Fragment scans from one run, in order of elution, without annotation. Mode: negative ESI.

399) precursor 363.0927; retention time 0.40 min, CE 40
mz:90.0170 int:155
mz:129.6585 int:175
mz:219.0051 int:251
mz:219.0312 int:999

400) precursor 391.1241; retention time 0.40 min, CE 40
mz:59.3179 int:190
mz:67.5954 int:240
mz:69.6864 int:188
mz:144.3003 int:194
mz:219.1388 int:999
mz:219.1652 int:567
mz:260.6502 int:210

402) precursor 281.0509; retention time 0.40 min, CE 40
mz:72.9306 int:954
mz:237.2219 int:999

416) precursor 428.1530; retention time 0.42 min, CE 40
mz:60.9646 int:643
mz:65.4626 int:559
mz:75.7470 int:693
mz:177.9703 int:702
mz:218.6412 int:999
mz:224.7333 int:902
mz:224.7552 int:888
mz:330.4646 int:642

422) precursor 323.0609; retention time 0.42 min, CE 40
mz:54.0779 int:411
mz:77.0117 int:453
mz:87.0079 int:431
mz:100.8549 int:411
mz:164.0106 int:418
mz:221.7679 int:663
mz:221.7933 int:999

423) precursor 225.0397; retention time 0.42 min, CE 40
mz:101.1007 int:182
mz:171.9878 int:190
mz:220.2527 int:999

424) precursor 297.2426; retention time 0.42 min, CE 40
mz:87.0075 int:443
mz:149.0087 int:999
mz:261.7198 int:218
mz:264.9851 int:414
mz:297.2428 int:498

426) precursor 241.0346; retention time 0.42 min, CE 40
mz:56.9826 int:999
mz:60.9951 int:851
mz:187.9915 int:907
mz:225.0244 int:818

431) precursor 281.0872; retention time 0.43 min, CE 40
mz:59.0127 int:976
mz:82.1156 int:876
mz:97.0356 int:846
mz:162.9983 int:999

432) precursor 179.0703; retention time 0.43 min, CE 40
mz:94.0287 int:227
mz:107.0493 int:224
mz:109.0154 int:289
mz:110.0237 int:209
mz:121.0286 int:244
mz:124.0390 int:268
mz:135.0444 int:244
mz:135.0793 int:150
mz:136.0162 int:164
mz:138.0189 int:481
mz:151.0387 int:259
mz:152.0339 int:171
mz:179.0703 int:999

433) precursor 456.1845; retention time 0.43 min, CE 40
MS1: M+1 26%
mz:50.9966 int:174
mz:59.0315 int:159
mz:125.9920 int:171
mz:220.2728 int:999
mz:318.0107 int:212

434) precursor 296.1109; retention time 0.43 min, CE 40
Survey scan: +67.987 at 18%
mz:80.9233 int:179
mz:89.9796 int:140
mz:131.9460 int:146
mz:146.9472 int:145
mz:149.0085 int:410
mz:189.9621 int:151
mz:219.9136 int:999
mz:264.9831 int:245

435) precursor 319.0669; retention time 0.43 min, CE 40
mz:79.1029 int:230
mz:86.9739 int:222
mz:99.0074 int:999
mz:162.1933 int:217
mz:221.0652 int:853

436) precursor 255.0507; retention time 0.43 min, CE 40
mz:211.9568 int:999

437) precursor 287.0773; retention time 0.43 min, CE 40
mz:66.0908 int:110
mz:67.0840 int:119
mz:83.0124 int:150
mz:99.0071 int:148
mz:123.0665 int:112
mz:218.9812 int:999
mz:237.1738 int:126

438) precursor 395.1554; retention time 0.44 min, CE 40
mz:173.1342 int:421
mz:218.9440 int:420
mz:218.9862 int:415
mz:224.7388 int:999
mz:249.0290 int:448
mz:267.2941 int:424
mz:296.1091 int:497

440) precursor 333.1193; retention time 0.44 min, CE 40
mz:85.9807 int:165
mz:113.0234 int:196
mz:194.0633 int:187
mz:219.2326 int:999

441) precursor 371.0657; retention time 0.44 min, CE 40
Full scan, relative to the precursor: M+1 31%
mz:149.0088 int:440
mz:169.2027 int:275
mz:177.8848 int:273
mz:223.0281 int:999
mz:223.0983 int:523
mz:223.1237 int:639

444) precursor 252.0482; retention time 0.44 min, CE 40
mz:95.0129 int:386
mz:113.0231 int:999
mz:125.8353 int:260
mz:152.1898 int:300
mz:172.0769 int:296
mz:220.8721 int:586
mz:220.8983 int:931

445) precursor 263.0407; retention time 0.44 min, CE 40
mz:73.0282 int:259
mz:163.1038 int:184
mz:168.8464 int:184
mz:221.1461 int:999

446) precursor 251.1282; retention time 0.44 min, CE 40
mz:59.0126 int:198
mz:65.8911 int:204
mz:80.9578 int:195
mz:101.0238 int:207
mz:113.0232 int:286
mz:220.7788 int:999
mz:251.1284 int:645

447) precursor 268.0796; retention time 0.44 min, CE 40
mz:160.0635 int:244
mz:221.1357 int:999

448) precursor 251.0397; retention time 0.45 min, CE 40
mz:113.0230 int:999
mz:146.8733 int:372
mz:213.1381 int:319
mz:223.0080 int:814

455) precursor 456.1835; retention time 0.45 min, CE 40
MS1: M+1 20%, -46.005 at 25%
mz:333.2439 int:928
mz:380.8563 int:933
mz:399.7812 int:905
mz:424.8781 int:999

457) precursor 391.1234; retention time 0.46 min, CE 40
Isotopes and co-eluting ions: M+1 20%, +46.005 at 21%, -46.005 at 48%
mz:57.2736 int:157
mz:58.3461 int:144
mz:65.4107 int:165
mz:79.0173 int:176
mz:79.6260 int:178
mz:99.0904 int:181
mz:114.3972 int:163
mz:116.4538 int:195
mz:220.0541 int:999

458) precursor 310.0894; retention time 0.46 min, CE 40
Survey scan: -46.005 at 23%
mz:61.9230 int:420
mz:71.9773 int:368
mz:134.0227 int:460
mz:136.1198 int:373
mz:137.0579 int:395
mz:165.0165 int:451
mz:220.0643 int:446
mz:224.7484 int:999

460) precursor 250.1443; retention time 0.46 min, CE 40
mz:53.3756 int:110
mz:58.8401 int:110
mz:60.1188 int:132
mz:60.7474 int:103
mz:63.8776 int:108
mz:68.0766 int:106
mz:71.4062 int:112
mz:100.4025 int:118
mz:118.3516 int:113
mz:169.4506 int:119
mz:184.2910 int:104
mz:219.2141 int:817
mz:250.1438 int:999

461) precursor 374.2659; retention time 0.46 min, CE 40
mz:56.9094 int:819
mz:58.0034 int:999
mz:58.8973 int:833
mz:92.8805 int:951

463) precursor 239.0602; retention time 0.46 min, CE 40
mz:195.1396 int:95
mz:220.8781 int:421
mz:223.0278 int:999

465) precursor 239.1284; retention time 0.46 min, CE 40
mz:74.9896 int:115
mz:223.0279 int:999
mz:239.1320 int:87

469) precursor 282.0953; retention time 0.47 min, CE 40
mz:59.0409 int:365
mz:134.0780 int:343
mz:223.1185 int:999

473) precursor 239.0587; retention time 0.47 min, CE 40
mz:53.0511 int:92
mz:98.0221 int:94
mz:108.0531 int:90
mz:113.0232 int:112
mz:149.0084 int:107
mz:219.9197 int:518
mz:223.0274 int:999
mz:229.9270 int:99

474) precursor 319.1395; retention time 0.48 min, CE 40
mz:65.9121 int:241
mz:99.0076 int:727
mz:175.0024 int:224
mz:222.2514 int:999
mz:241.1860 int:246

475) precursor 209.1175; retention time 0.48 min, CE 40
mz:55.9012 int:827
mz:76.0324 int:672
mz:102.0811 int:727
mz:137.0234 int:732
mz:165.0558 int:780
mz:209.1171 int:999

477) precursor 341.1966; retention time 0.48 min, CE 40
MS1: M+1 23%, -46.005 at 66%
mz:51.4202 int:310
mz:56.1335 int:291
mz:128.5182 int:328
mz:139.2522 int:293
mz:171.6775 int:336
mz:187.2579 int:328
mz:222.7810 int:999
mz:242.4584 int:312
mz:267.1242 int:416
mz:341.1985 int:833

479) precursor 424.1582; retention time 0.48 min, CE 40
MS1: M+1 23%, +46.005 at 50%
mz:60.9582 int:482
mz:103.2918 int:467
mz:171.5441 int:513
mz:218.6603 int:713
mz:218.7137 int:612
mz:224.7511 int:999
mz:303.4746 int:485
mz:344.0714 int:526

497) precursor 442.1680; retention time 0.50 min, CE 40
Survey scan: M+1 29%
mz:62.7031 int:485
mz:148.3920 int:486
mz:198.3618 int:528
mz:199.3874 int:559
mz:218.5629 int:766
mz:224.7453 int:999
mz:302.9091 int:492

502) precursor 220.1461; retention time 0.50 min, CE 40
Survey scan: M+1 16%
mz:54.9660 int:11
mz:55.0355 int:16
mz:77.9529 int:10
mz:148.0516 int:50
mz:205.1229 int:235
mz:206.1254 int:15
mz:220.1464 int:999

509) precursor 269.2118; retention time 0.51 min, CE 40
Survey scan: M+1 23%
mz:151.1012 int:76
mz:161.0722 int:82
mz:231.1055 int:65
mz:269.2130 int:999

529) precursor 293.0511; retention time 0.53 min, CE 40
mz:117.9422 int:618
mz:224.7533 int:999
mz:228.0412 int:690

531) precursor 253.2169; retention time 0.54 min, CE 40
mz:52.1990 int:62
mz:65.9859 int:67
mz:98.3020 int:73
mz:103.1924 int:78
mz:104.5352 int:73
mz:221.4836 int:181
mz:221.5087 int:100
mz:226.2952 int:76
mz:237.5333 int:78
mz:253.2167 int:999

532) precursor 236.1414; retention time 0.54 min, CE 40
mz:73.0679 int:69
mz:109.0137 int:78
mz:120.0571 int:97
mz:132.0887 int:86
mz:151.0756 int:202
mz:221.1182 int:254
mz:223.8775 int:197
mz:223.9002 int:115
mz:236.1415 int:999

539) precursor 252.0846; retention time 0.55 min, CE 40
mz:62.9340 int:410
mz:79.1114 int:389
mz:113.0233 int:999
mz:174.9021 int:345
mz:200.8336 int:381
mz:223.1997 int:993
mz:237.9108 int:372

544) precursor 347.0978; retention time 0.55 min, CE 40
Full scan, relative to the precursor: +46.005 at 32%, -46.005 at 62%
mz:60.0922 int:174
mz:208.0138 int:159
mz:219.1596 int:449
mz:219.1859 int:999
mz:258.0616 int:225

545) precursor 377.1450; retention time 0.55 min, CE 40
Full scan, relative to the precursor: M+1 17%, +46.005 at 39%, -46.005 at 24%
mz:66.5577 int:138
mz:85.1589 int:161
mz:208.2939 int:140
mz:219.3411 int:999
mz:249.0583 int:130
mz:276.5834 int:126
mz:300.4502 int:159

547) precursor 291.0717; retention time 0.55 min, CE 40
mz:50.1599 int:480
mz:52.0934 int:502
mz:65.1906 int:446
mz:67.3263 int:484
mz:73.1491 int:457
mz:77.7633 int:540
mz:224.7542 int:999

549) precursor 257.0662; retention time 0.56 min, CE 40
mz:56.2049 int:282
mz:66.7102 int:303
mz:90.5353 int:301
mz:220.7893 int:546
mz:220.8159 int:999

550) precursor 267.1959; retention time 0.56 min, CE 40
mz:87.9240 int:436
mz:89.9246 int:216
mz:90.9324 int:516
mz:103.9190 int:999
mz:106.9273 int:239
mz:120.9379 int:171
mz:121.0282 int:148
mz:146.9369 int:178
mz:175.8488 int:279
mz:176.8567 int:283
mz:178.8574 int:674
mz:178.8730 int:143
mz:180.8532 int:213
mz:180.8719 int:232
mz:192.8727 int:299
mz:193.8601 int:554
mz:194.8682 int:183
mz:212.8786 int:314
mz:222.8652 int:265
mz:224.7466 int:176
mz:263.7749 int:436
mz:267.1993 int:153

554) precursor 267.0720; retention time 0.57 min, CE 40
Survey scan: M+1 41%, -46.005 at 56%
mz:59.0128 int:267
mz:87.9244 int:367
mz:90.9325 int:901
mz:92.9276 int:269
mz:103.9189 int:886
mz:106.9274 int:381
mz:175.8489 int:323
mz:176.8566 int:412
mz:178.8569 int:941
mz:180.8730 int:750
mz:192.8725 int:297
mz:193.8594 int:482
mz:194.8688 int:347
mz:212.8771 int:289
mz:220.7916 int:411
mz:220.8683 int:433
mz:222.8656 int:626
mz:224.7441 int:356
mz:236.8626 int:275
mz:238.8593 int:357
mz:240.8561 int:367
mz:263.7747 int:999

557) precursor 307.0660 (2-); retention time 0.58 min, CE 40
mz:87.9241 int:541
mz:100.9522 int:360
mz:101.9506 int:182
mz:102.9475 int:386
mz:103.9190 int:999
mz:128.8923 int:244
mz:144.9421 int:330
mz:145.9407 int:237
mz:146.9375 int:330
mz:172.8824 int:548
mz:173.8696 int:262
mz:175.8491 int:248
mz:188.9325 int:174
mz:189.8648 int:205
mz:189.9308 int:193
mz:193.8598 int:357
mz:195.8757 int:219
mz:216.8727 int:535
mz:217.8595 int:349
mz:260.8627 int:504
mz:263.8657 int:316
mz:278.8734 int:456

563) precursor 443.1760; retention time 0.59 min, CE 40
mz:74.0779 int:287
mz:87.9243 int:725
mz:99.9241 int:358
mz:103.9194 int:999
mz:104.0487 int:347
mz:146.8824 int:771
mz:174.8777 int:416
mz:176.8577 int:470
mz:180.2213 int:343
mz:190.8731 int:419
mz:195.8737 int:381
mz:258.2773 int:350
mz:278.8534 int:660
mz:297.8252 int:526
mz:300.9211 int:324
mz:308.8068 int:645
mz:336.8027 int:754
mz:352.8002 int:634

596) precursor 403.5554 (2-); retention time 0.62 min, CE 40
mz:78.9578 int:999
mz:96.9683 int:66
mz:100.9522 int:34
mz:102.9477 int:113
mz:134.0461 int:359
mz:144.9420 int:42
mz:145.9403 int:46
mz:146.9377 int:122
mz:152.9949 int:32
mz:158.9247 int:104
mz:188.9319 int:32
mz:189.9298 int:39
mz:190.9282 int:80
mz:217.5727 int:249
mz:267.2322 int:134
mz:272.9560 int:31
mz:336.0286 int:47
mz:339.0791 int:58
mz:346.0559 int:32
mz:382.5494 int:71
mz:403.5555 int:121
mz:728.1533 int:54

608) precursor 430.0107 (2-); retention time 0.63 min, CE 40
mz:78.9578 int:999
mz:134.0462 int:35
mz:171.8781 int:31
mz:221.4968 int:57
mz:221.5232 int:81
mz:259.5741 int:30
mz:283.4819 int:31
mz:481.4599 int:34
mz:576.8888 int:30
mz:781.0695 int:50

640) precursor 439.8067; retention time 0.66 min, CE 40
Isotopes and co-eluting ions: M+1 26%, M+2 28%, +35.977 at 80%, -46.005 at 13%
mz:87.9246 int:229
mz:99.9244 int:636
mz:103.9190 int:212
mz:220.0065 int:999
mz:220.0323 int:419
mz:290.1433 int:252

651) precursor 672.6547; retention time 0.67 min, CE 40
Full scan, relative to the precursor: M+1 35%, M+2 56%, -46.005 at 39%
mz:90.9561 int:183
mz:218.9748 int:999
mz:219.0012 int:542
mz:395.1964 int:201
mz:626.4501 int:220

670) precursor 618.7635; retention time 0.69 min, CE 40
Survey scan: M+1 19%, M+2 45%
mz:72.8836 int:302
mz:89.9692 int:268
mz:102.9474 int:734
mz:136.9999 int:308
mz:146.9376 int:999
mz:190.9278 int:990
mz:209.1329 int:285

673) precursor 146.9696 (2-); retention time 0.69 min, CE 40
mz:58.9577 int:188
mz:87.9241 int:566
mz:90.9324 int:31
mz:102.9476 int:999
mz:103.9190 int:58
mz:105.9346 int:54
mz:220.6430 int:61

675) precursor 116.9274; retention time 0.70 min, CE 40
mz:59.0125 int:5
mz:73.0283 int:11
mz:99.9246 int:170
mz:100.9248 int:13
mz:116.9277 int:999

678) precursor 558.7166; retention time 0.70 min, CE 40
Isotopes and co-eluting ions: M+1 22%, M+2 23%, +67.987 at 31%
mz:107.0570 int:231
mz:218.8690 int:310
mz:220.0072 int:999
mz:220.0328 int:408
mz:280.7267 int:243
mz:297.1119 int:210
mz:344.7451 int:234

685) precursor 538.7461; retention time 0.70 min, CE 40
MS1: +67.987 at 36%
mz:99.9251 int:312
mz:220.0325 int:440
mz:220.0590 int:999
mz:271.7163 int:228
mz:292.8391 int:405
mz:458.1683 int:263
mz:469.8840 int:221
mz:470.1792 int:257

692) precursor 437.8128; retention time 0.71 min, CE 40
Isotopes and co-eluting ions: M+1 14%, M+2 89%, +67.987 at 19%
mz:78.9578 int:331
mz:99.9247 int:302
mz:103.9190 int:143
mz:144.0551 int:190
mz:169.0552 int:158
mz:218.2627 int:927
mz:269.2126 int:999
mz:295.8224 int:161
mz:307.8551 int:209
mz:323.0139 int:144

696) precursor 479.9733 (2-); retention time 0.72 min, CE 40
mz:67.6548 int:154
mz:69.1466 int:185
mz:78.9580 int:451
mz:80.5061 int:134
mz:99.9246 int:618
mz:102.9475 int:379
mz:110.5350 int:156
mz:112.3317 int:147
mz:134.0459 int:446
mz:144.9419 int:199
mz:145.9408 int:148
mz:146.9372 int:309
mz:148.2676 int:144
mz:188.9324 int:234
mz:190.9277 int:342
mz:205.8625 int:168
mz:219.6172 int:999
mz:283.2240 int:177
mz:404.1626 int:177
mz:435.9630 int:368
mz:781.6013 int:180

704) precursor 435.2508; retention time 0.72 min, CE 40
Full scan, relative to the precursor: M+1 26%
mz:78.9578 int:391
mz:99.9246 int:997
mz:113.9671 int:107
mz:151.9939 int:109
mz:155.1542 int:111
mz:172.8617 int:165
mz:224.7574 int:174
mz:267.2328 int:999
mz:274.8584 int:145
mz:372.0326 int:127
mz:435.2495 int:277

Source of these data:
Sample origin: Edwardsiella tarda
Mass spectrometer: Agilent 6470A
Material: Bacterial cells
Strain: ATCC 15947
Time: 5 h
Medium: M9 minimal medium
Treatment: exogenous L-arginine
Sample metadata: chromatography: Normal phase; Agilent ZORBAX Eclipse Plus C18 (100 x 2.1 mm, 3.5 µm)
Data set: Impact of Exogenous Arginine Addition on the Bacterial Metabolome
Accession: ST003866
